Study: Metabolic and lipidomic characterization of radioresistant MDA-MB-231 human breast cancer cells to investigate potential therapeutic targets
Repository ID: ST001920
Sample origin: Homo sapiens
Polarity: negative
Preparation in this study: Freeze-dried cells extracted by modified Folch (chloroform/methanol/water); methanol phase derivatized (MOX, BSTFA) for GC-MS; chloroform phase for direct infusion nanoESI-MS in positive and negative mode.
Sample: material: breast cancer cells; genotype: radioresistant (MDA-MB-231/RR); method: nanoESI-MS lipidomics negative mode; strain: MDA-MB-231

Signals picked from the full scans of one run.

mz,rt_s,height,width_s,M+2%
1057.7,1,2.9e3,3,-
606.7,2,5.9e3,3,-
537.9,2,4.4e3,3,-
783.6,2,4.0e3,5,-
593.5,2,3.9e3,1,-
597.8,2,4.5e3,8,-
509.2,2,4.5e3,3,-
549.3,2,3.7e3,14,-
597.4,2,3.3e3,1,-
818.4,2,5.8e3,3,-
757.8,2,4.3e3,2,-
759.1,2,4.7e3,7,-
558.4,2,4.6e3,4,-
593.1,2,3.3e3,2,-
630.4,2,3.3e3,2,-
1085.6,2,3.1e3,7,-
639.3,2,3.0e3,2,-
1061.9,2,2.9e3,8,-
617.2,2,3.9e3,15,-
1069.1,2,3.4e3,2,-
722.5,2,3.2e3,4,-
510.9,3,5.4e3,1,-
597.4,3,3.9e3,3,-
624.1,3,3.9e3,4,-
861.5,3,3.5e3,7,-
1037.4,3,3.4e3,4,-
1063.6,3,3.4e3,8,-
601.0,3,3.2e3,6,-
609.6,3,5.1e3,4,-
538.7,3,4.2e3,5,-
1066.0,3,3.5e3,1,-
633.2,3,3.0e3,2,-
790.4,3,6.1e3,2,-
558.0,3,4.4e3,4,-
693.5,3,4.3e3,1,-
618.0,3,3.7e3,4,-
1090.4,3,3.1e3,4,-
561.2,3,6.7e3,1,-
599.9,3,4.2e3,9,-
626.1,3,4.1e3,6,-
580.9,3,3.7e3,2,-
744.6,3,3.2e3,5,-
864.6,3,4.0e3,4,-
579.4,3,3.9e3,5,-
819.6,3,5.3e3,4,-
836.4,3,3.9e3,4,-
750.4,3,3.9e3,4,-
1040.6,3,3.6e3,1,-
648.2,3,3.2e3,1,-
533.9,3,3.1e3,5,-
599.1,3,3.0e3,9,-
1055.2,3,2.9e3,1,-
1069.6,3,3.4e3,4,-
1030.3,3,3.2e3,2,-
566.3,4,6.1e3,1,-
609.9,4,5.9e3,2,-
559.3,4,6.1e3,6,-
784.0,4,4.8e3,6,-
576.0,4,4.8e3,4,-
599.5,4,3.3e3,4,-
792.4,4,3.2e3,3,-
583.1,4,7.0e3,4,-
614.0,4,5.7e3,9,-
762.5,4,4.3e3,2,-
886.3,4,4.0e3,1,-
758.0,4,5.7e3,6,-
749.6,4,5.4e3,2,-
631.0,4,4.2e3,7,-
833.7,4,3.7e3,14,-
863.6,4,4.9e3,5,-
783.9,4,4.8e3,6,-
834.5,4,4.3e3,6,-
630.1,4,4.2e3,6,-
1014.2,4,3.0e3,3,-
1059.3,4,2.9e3,1,-
597.1,4,4.1e3,5,-
745.6,4,3.0e3,12,-
790.4,4,5.8e3,5,-
560.6,4,4.9e3,4,-
615.3,4,4.1e3,3,-
775.7,4,3.9e3,3,-
539.5,4,3.7e3,2,-
1042.6,4,3.5e3,6,-
592.9,4,3.3e3,6,-
640.8,4,2.9e3,4,-
538.1,5,6.3e3,11,-
606.9,5,6.0e3,7,-
582.0,5,5.4e3,5,-
540.4,5,3.4e3,3,-
844.4,5,3.2e3,3,-
746.5,5,2.9e3,4,-
750.5,5,4.0e3,4,-
634.2,5,3.6e3,3,-
596.4,5,6.4e3,2,-
886.6,5,6.1e3,5,-
1040.4,5,4.3e3,7,-
818.4,5,6.0e3,4,-
592.1,5,5.6e3,6,-
766.5,5,5.3e3,5,-
1066.8,5,4.7e3,8,-
